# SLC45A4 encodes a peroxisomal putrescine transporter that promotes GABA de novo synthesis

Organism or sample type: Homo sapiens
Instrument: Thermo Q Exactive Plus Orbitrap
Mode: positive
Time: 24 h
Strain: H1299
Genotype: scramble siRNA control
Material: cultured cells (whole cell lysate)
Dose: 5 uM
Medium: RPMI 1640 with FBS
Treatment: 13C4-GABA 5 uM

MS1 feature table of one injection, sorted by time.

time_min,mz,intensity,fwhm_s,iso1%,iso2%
5.94,146.117,2.9e5,49,-,-
5.94,158.996,2.7e5,39,-,-
5.94,90.099,2.2e5,10,-,-
5.94,198.061,2.0e5,8,-,-
5.94,131.081,8.0e4,11,-,-
5.94,161.110,5.4e4,261,-,-
5.94,261.069,3.6e4,3,-,-
5.94,247.166,2.5e5,125,-,-
5.94,271.199,1.5e5,7,-,-
5.94,258.082,6.8e4,7,-,-
5.94,353.032,6.5e4,6,-,-
5.94,296.041,6.5e4,8,-,-
5.94,147.112,5.9e4,56,-,-
5.94,193.150,5.3e4,10,-,-
5.94,237.944,4.8e4,37,-,-
5.94,394.009,4.3e4,6,-,-
5.95,208.990,2.1e5,43,-,-
5.95,220.043,7.1e4,7,-,-
5.95,329.101,6.7e4,6,-,-
5.95,206.102,5.7e4,9,-,-
5.95,185.049,4.8e4,12,-,-
5.95,207.993,4.4e4,39,-,-
5.95,337.142,4.2e4,5,-,-
5.95,202.019,3.9e4,31,-,-
5.95,274.059,1.4e5,8,-,-
5.95,219.017,8.8e4,21,-,-
5.95,215.041,8.2e4,8,-,-
5.95,157.097,8.1e4,9,-,-
5.95,157.133,4.4e4,158,-,-
5.95,91.106,4.0e4,8,-,-
5.96,222.079,2.2e5,8,-,-
5.96,281.164,5.7e4,263,-,-
5.96,313.124,4.1e4,5,-,-
5.96,316.226,3.8e4,1,-,-
5.96,118.077,9.0e4,7,-,-
5.96,282.100,5.8e4,7,-,-
5.96,167.964,5.1e4,37,-,-
5.96,117.087,4.4e4,13,-,-
5.97,122.099,7.2e4,7,-,-
5.97,94.071,3.9e4,26,-,-
5.97,310.107,3.9e4,4,-,-
5.97,132.089,3.5e4,5,-,-
5.97,158.117,3.4e4,6,-,-
5.97,222.184,3.3e4,8,-,-
5.97,239.087,2.1e5,9,-,-
5.97,163.132,9.6e4,47,-,-
5.97,489.155,7.2e4,6,-,-
5.97,484.325,6.6e4,7,-,-
5.97,392.190,5.7e4,6,-,-
5.97,101.079,3.7e4,7,-,-
5.97,134.081,3.7e4,11,-,-
5.98,476.284,1.7e5,8,38,-
5.98,263.106,1.6e5,8,-,-
5.98,100.087,9.4e4,39,-,-
5.98,232.011,8.4e4,7,-,-
5.98,160.034,4.4e4,6,-,-
5.98,232.169,3.8e4,8,-,-
5.98,258.039,3.7e4,6,-,-
5.98,164.141,1.5e5,7,-,-
5.98,121.087,7.4e4,8,-,-
5.98,247.128,6.5e4,9,-,-
5.98,145.097,5.5e4,75,-,-
5.98,98.072,4.3e4,93,-,-
5.98,146.081,4.2e4,8,-,-
5.99,170.154,9.0e4,7,-,-
5.99,85.076,7.9e4,45,-,-
5.99,77.100,6.9e4,7,-,-
5.99,138.052,5.5e4,6,-,-
5.99,300.234,5.3e4,5,-,-
5.99,166.135,4.6e4,7,-,-
5.99,147.171,4.0e4,13,-,-
5.99,174.123,3.7e4,6,-,-
5.99,128.125,3.6e4,7,-,-
5.99,470.248,3.5e4,4,-,-
5.99,234.006,3.4e4,2,-,-
6.00,123.115,2.9e5,8,-,-
6.00,505.133,6.7e4,6,-,-
6.00,241.101,5.1e4,5,-,-
6.00,113.071,4.5e4,50,-,-
6.00,169.133,3.2e4,6,-,-
6.00,187.120,2.4e5,6,-,-
6.00,117.068,2.4e5,8,-,-
6.00,129.128,1.9e5,8,-,-
6.00,408.309,5.5e4,7,-,-
6.00,234.169,3.8e4,6,-,-
6.00,238.166,3.4e4,6,-,-
6.00,199.169,3.3e4,6,-,-
6.01,407.165,2.6e5,6,-,-
6.01,390.069,1.2e5,7,-,-
6.01,406.159,6.0e4,6,-,-
6.01,157.079,5.9e4,6,-,-
6.01,462.207,5.3e4,6,-,-
6.01,186.112,4.5e4,7,-,-
6.01,180.138,4.4e4,166,-,-
6.01,98.060,3.3e4,8,-,-
6.01,332.123,5.2e4,8,-,-
6.01,289.613,4.8e4,3,-,-
6.01,417.229,4.0e4,2,-,-
6.01,195.624,3.7e4,5,-,-
6.01,287.220,3.6e4,10,-,-
6.01,410.139,3.4e4,5,-,-
6.02,231.607,7.3e4,4,-,-
6.02,270.639,5.8e4,4,-,-
6.02,429.147,4.8e4,7,-,-
6.02,399.229,4.8e4,6,-,-
6.02,136.154,4.5e4,4,-,-
6.02,275.118,1.2e5,7,-,-
6.02,415.206,8.9e4,6,-,-
6.02,215.109,8.8e4,4,-,-
6.02,87.092,8.6e4,39,-,-
6.02,104.071,7.7e4,73,-,-
6.02,235.628,5.1e4,4,-,-
6.02,107.090,4.0e4,6,-,-
6.02,257.099,3.6e4,4,-,-
6.02,114.066,3.3e4,10,-,-
6.02,483.217,3.2e4,2,-,-
6.03,352.123,2.6e5,7,-,-
6.03,291.096,2.1e5,8,-,-
6.03,354.168,1.7e5,5,-,-
6.03,374.105,1.0e5,7,-,-
6.03,362.210,6.2e4,4,-,-
6.03,351.117,5.7e4,7,-,-
6.03,141.983,5.6e4,39,-,-
6.03,235.012,5.0e4,11,-,-
6.03,409.230,3.8e4,4,-,-
6.03,523.176,3.5e4,2,-,-
6.03,133.101,3.5e4,78,-,-
6.03,456.095,3.4e4,2,-,-
6.03,333.128,2.7e5,7,-,-
6.03,391.188,1.4e5,6,-,-
6.03,484.224,1.3e5,5,-,-
6.03,239.665,1.3e5,23,-,-
6.03,278.122,1.1e5,6,-,-
6.03,284.163,9.0e4,5,-,-
6.03,374.092,7.3e4,5,-,-
6.03,336.103,6.2e4,6,-,-
6.03,320.656,5.5e4,3,-,-
6.03,450.091,5.1e4,5,-,-
6.03,141.138,4.3e4,42,-,-
6.03,156.149,3.9e4,3,-,-
6.03,140.985,3.7e4,6,-,-
6.03,91.053,3.6e4,45,-,-
6.03,215.223,3.5e4,8,-,-
6.03,185.049,3.5e4,2,-,-
6.03,352.305,3.5e4,7,-,-
6.03,424.202,3.2e4,3,-,-
6.04,297.158,1.0e5,6,-,-
6.04,298.106,1.0e5,7,-,-
6.04,425.208,8.3e4,3,-,-
6.04,141.065,5.3e4,11,-,-
6.04,176.152,5.1e4,4,-,-
6.04,392.027,4.9e4,6,-,-
6.04,272.200,4.9e4,261,-,-
6.04,90.055,4.9e4,50,-,-
6.04,333.152,3.4e4,4,-,-
6.04,142.134,4.8e4,28,-,-
6.04,182.009,3.7e4,10,-,-
6.04,206.138,3.6e4,6,-,-
6.04,318.079,3.6e4,5,-,-
6.04,135.080,3.3e4,3,-,-
6.04,268.211,3.2e4,3,-,-
6.05,478.323,2.4e5,5,27,-
6.05,211.012,2.3e5,10,-,-
6.05,222.112,5.5e4,42,-,-
6.05,248.149,3.8e4,3,-,-
6.05,125.107,3.8e4,54,-,-
6.06,158.165,1.7e5,39,-,-
6.06,195.152,1.0e5,7,-,-
6.06,472.071,4.2e4,5,-,-
6.06,172.047,3.8e4,3,-,-
6.06,173.053,1.4e5,4,-,-
6.06,168.154,1.3e5,5,-,-
6.06,130.142,5.2e4,11,-,-
6.06,99.056,4.5e4,236,-,-
6.06,348.156,3.3e4,2,-,-
6.07,262.977,9.8e4,4,-,-
6.07,127.123,4.1e4,9,-,-
6.07,147.080,3.4e4,5,-,-
6.07,231.083,1.2e5,4,-,-
6.07,234.088,8.1e4,4,-,-
6.07,211.161,7.2e4,8,-,-
6.07,154.645,5.9e4,6,-,-
6.07,329.052,4.6e4,2,-,-
6.07,266.018,4.3e4,4,-,-
6.07,144.927,3.8e4,1,-,-
6.08,330.058,2.4e5,4,-,-
6.08,390.079,1.7e5,4,-,-
6.08,314.082,1.5e5,9,-,-
6.08,354.940,9.4e4,4,-,-
6.08,334.920,4.6e4,4,-,-
6.08,349.971,4.3e4,3,-,-
6.08,312.015,3.5e4,3,-,-
6.08,200.971,3.2e4,2,-,-
6.08,176.008,6.4e4,5,-,-
6.08,428.035,6.2e4,6,-,-
6.08,236.016,4.9e4,3,-,-
6.09,298.948,3.4e4,2,-,-
6.10,160.181,4.6e4,11,-,-
6.10,292.853,4.3e4,4,-,-
6.10,277.826,3.6e4,2,-,-
